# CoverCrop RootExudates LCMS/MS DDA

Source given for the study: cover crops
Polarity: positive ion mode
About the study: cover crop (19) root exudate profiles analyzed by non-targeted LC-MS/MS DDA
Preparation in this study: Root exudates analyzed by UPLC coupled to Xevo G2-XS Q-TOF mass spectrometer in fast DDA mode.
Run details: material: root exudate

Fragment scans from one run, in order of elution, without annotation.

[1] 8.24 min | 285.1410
m/z 165.1293(1.00) 137.1330(0.62) 193.1246(0.24) 109.1012(0.23) 119.0862(0.17) 147.1155(0.16) 123.0814(0.15) 166.1334(0.15) 95.0867(0.13) 123.1213(0.13) 147.1255(0.12) 137.1001(0.11) 138.1366(0.08) 121.1040(0.07) 141.1000(0.07) 121.1105(0.07) 124.1213(0.06) 223.1194(0.05) 197.1553(0.05) 109.0627(0.05) 152.1213(0.05) 174.1115(0.05) 148.1295(0.05) 137.0848(0.05) 175.1216(0.04) 119.0943(0.04) 145.1031(0.04) 249.1967(0.04) 175.1133(0.04) 202.1231(0.04) 109.0709(0.04) 148.1190(0.04) 131.0927(0.03) 176.1177(0.03) 137.1578(0.03) 239.1804(0.03)

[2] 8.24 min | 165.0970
m/z 67.0562(1.00) 95.0843(0.61) 123.0794(0.59) 77.0416(0.54) 79.0541(0.50) 83.0890(0.49) 93.0696(0.47) 107.0883(0.38) 91.0557(0.36) 105.0727(0.28) 109.1017(0.26) 109.0682(0.25) 121.0637(0.23) 121.0975(0.23) 137.1341(0.22) 104.0582(0.19) 96.0680(0.18) 81.0494(0.18) 106.0778(0.17) 122.0658(0.17) 117.0733(0.15) 123.1181(0.15) 81.0756(0.14) 136.0855(0.14) 81.0636(0.13) 107.0722(0.13) 121.1060(0.12) 123.0901(0.12) 65.0363(0.12) 82.0710(0.12) 105.0646(0.12) 116.0572(0.12) 117.0682(0.12) 81.0709(0.11) 77.0317(0.11) 91.0491(0.11)

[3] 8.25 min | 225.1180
m/z 165.1280(1.00) 147.1140(0.34) 81.0721(0.32) 91.0549(0.30) 147.1228(0.27) 98.9664(0.26) 137.0982(0.25) 137.1324(0.22) 109.1013(0.21) 105.0706(0.17) 107.0844(0.16) 123.1233(0.15) 119.0918(0.15) 123.1158(0.15) 83.0882(0.14) 122.1119(0.12) 97.9669(0.12) 119.0827(0.10) 197.0963(0.10) 97.9766(0.10) 104.0721(0.10) 123.0776(0.10) 98.9561(0.09) 93.0688(0.09) 69.0739(0.08) 137.1084(0.08) 117.0760(0.07) 194.1556(0.07) 95.0837(0.07) 113.1297(0.07) 123.0848(0.07) 147.0792(0.07) 127.0596(0.06) 190.9994(0.06) 69.0692(0.06) 71.9562(0.06)

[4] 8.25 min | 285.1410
m/z 165.1301(1.00) 137.1319(0.61) 147.1144(0.52) 95.0871(0.42) 123.1197(0.37) 137.1383(0.32) 107.0896(0.29) 123.0829(0.27) 147.1229(0.25) 165.1204(0.24) 109.1028(0.22) 191.1546(0.15) 193.1151(0.14) 95.0952(0.12) 193.1347(0.12) 119.0911(0.11) 105.0662(0.09) 137.1050(0.09) 166.1334(0.08) 109.0950(0.08) 171.9350(0.08) 138.1428(0.08) 157.0403(0.08) 156.1714(0.08) 151.1123(0.07) 121.1064(0.07) 137.0947(0.07) 133.0990(0.06) 203.9797(0.05) 120.0977(0.05) 174.8695(0.05) 79.0587(0.05) 244.2175(0.05) 151.0771(0.04) 155.1179(0.04) 148.0777(0.04)

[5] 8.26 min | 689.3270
m/z 689.3353(1.00) 411.1997(0.22) 649.2657(0.06) 133.0808(0.05) 419.3408(0.05) 533.1052(0.05) 247.0060(0.05) 581.9291(0.04) 442.1837(0.04) 225.0574(0.04) 412.2077(0.04) 408.0883(0.03) 631.3296(0.03) 337.1036(0.03) 570.1618(0.03) 143.0104(0.03) 570.2040(0.03) 433.2216(0.03) 456.2224(0.03) 257.1432(0.03) 309.1505(0.03) 605.1268(0.03) 673.0994(0.03) 115.0797(0.03) 117.9614(0.03) 177.1557(0.03) 215.1076(0.03) 586.7296(0.03) 665.3411(0.03)

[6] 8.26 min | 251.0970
m/z 163.1138(1.00) 121.0657(0.38) 107.0885(0.37) 145.1022(0.36) 105.0698(0.30) 135.0818(0.22) 164.1171(0.15) 145.1107(0.12) 103.0547(0.11) 130.0834(0.10) 121.0967(0.10) 69.0342(0.09) 107.0798(0.09) 117.0063(0.08) 130.0759(0.08) 137.1371(0.08) 117.0463(0.08) 135.1125(0.08) 79.0502(0.07) 93.0727(0.07) 165.0314(0.07) 163.0759(0.07) 142.0752(0.07) 121.1113(0.07) 129.0664(0.07) 131.0840(0.07) 135.1194(0.07) 173.0921(0.06) 159.0124(0.06) 193.1644(0.06) 191.1021(0.06) 191.1095(0.06) 121.1039(0.06) 134.1101(0.06) 151.0484(0.06) 192.1811(0.06)

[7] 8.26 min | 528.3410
m/z 117.0898(1.00) 175.1322(0.45) 359.1181(0.35) 233.1745(0.35) 59.0516(0.34) 260.1435(0.33) 117.0990(0.32) 87.0501(0.31) 488.2776(0.19) 323.0979(0.19) 175.1140(0.17) 349.2619(0.17) 440.8040(0.17) 446.1501(0.17) 448.4532(0.17) 465.2814(0.15) 231.1640(0.15) 351.1813(0.14) 429.2955(0.14) 522.2231(0.14) 309.0497(0.13) 115.0715(0.12) 133.0622(0.12) 139.9154(0.12) 304.1984(0.12) 412.1780(0.12) 426.2499(0.12) 428.2164(0.12) 447.1821(0.12) 505.6827(0.12) 315.1649(0.11) 347.1597(0.11) 395.7042(0.11) 469.1754(0.11) 150.0309(0.11) 413.1796(0.11)

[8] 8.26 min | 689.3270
m/z 411.2033(1.00) 540.1823(0.44) 569.3042(0.39) 343.6908(0.37) 412.2058(0.35) 143.0721(0.29) 89.0602(0.27) 265.1068(0.26) 399.2302(0.26) 641.3802(0.24) 237.1226(0.23) 380.1901(0.22) 131.0869(0.21) 163.0860(0.21) 207.1246(0.21) 683.6898(0.21) 206.1016(0.20) 559.0333(0.18) 559.4057(0.17) 660.8670(0.17) 299.6821(0.16) 590.3293(0.16) 622.3659(0.16) 281.1765(0.15) 365.6942(0.15) 103.0370(0.14) 417.2571(0.14) 351.1828(0.14) 613.2365(0.14) 177.1125(0.13)

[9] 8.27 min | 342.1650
m/z 163.1089(1.00) 191.1104(0.49) 163.1191(0.48) 180.0420(0.30) 107.0829(0.24) 121.0661(0.21) 231.0669(0.19) 140.0496(0.18) 223.1316(0.18) 173.0990(0.18) 324.2033(0.17) 135.0808(0.17) 145.1001(0.17) 283.2220(0.15) 191.0961(0.15) 135.0177(0.14) 251.1215(0.14) 197.0484(0.13) 301.0754(0.13) 205.1177(0.13) 112.1158(0.12) 107.0901(0.12) 254.9539(0.11) 255.2321(0.10) 141.0601(0.10) 239.1875(0.10) 173.1071(0.09) 207.9924(0.09) 142.0438(0.09) 176.1110(0.09) 199.1128(0.09) 148.0848(0.09) 149.0193(0.08) 175.1215(0.08) 253.0219(0.08) 301.1610(0.08)

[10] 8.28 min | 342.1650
m/z 163.1140(1.00) 191.1101(0.32) 191.1021(0.21) 219.1059(0.17) 214.0911(0.17) 283.8600(0.14) 261.1569(0.14) 135.0779(0.12) 107.0838(0.12) 107.0903(0.12) 97.1080(0.11) 282.1471(0.11) 91.0521(0.10) 301.1497(0.10) 251.1131(0.10) 135.0842(0.09) 135.1177(0.09) 177.1016(0.09) 85.1061(0.08) 141.9742(0.08) 301.0757(0.08) 220.0078(0.07) 214.8635(0.07) 325.1853(0.06) 159.0745(0.06) 238.1609(0.06) 145.1017(0.06) 182.0615(0.06) 132.0750(0.05) 145.0309(0.05) 109.1001(0.05) 233.1071(0.05) 249.0090(0.05) 321.0576(0.05) 147.1182(0.05) 205.8799(0.05)

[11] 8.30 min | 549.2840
m/z 549.2781(1.00) 313.2109(0.72) 531.3197(0.41) 317.2333(0.37) 252.1419(0.36) 207.0689(0.35) 335.1984(0.33) 493.2170(0.29) 363.9361(0.26) 353.2122(0.25) 386.1731(0.25) 491.2697(0.25) 149.0313(0.22) 303.1884(0.20) 310.1544(0.19) 103.0302(0.19) 267.0773(0.19) 405.0425(0.17) 217.1471(0.17) 449.2021(0.17) 123.1153(0.15) 493.2765(0.15) 500.2614(0.15) 235.1662(0.15) 431.2353(0.15) 505.2657(0.15) 508.0344(0.15) 99.0793(0.13) 111.0478(0.13) 247.0800(0.13) 399.1701(0.13) 461.2911(0.13) 503.2377(0.13) 509.3175(0.13) 239.0920(0.13) 285.1506(0.13)

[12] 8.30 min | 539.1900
m/z 367.1379(1.00) 281.1010(0.94) 453.1733(0.57) 454.1747(0.13) 282.1003(0.11) 195.0701(0.09) 195.0594(0.06) 368.1396(0.05) 368.1556(0.04) 173.0875(0.04) 433.2558(0.03)
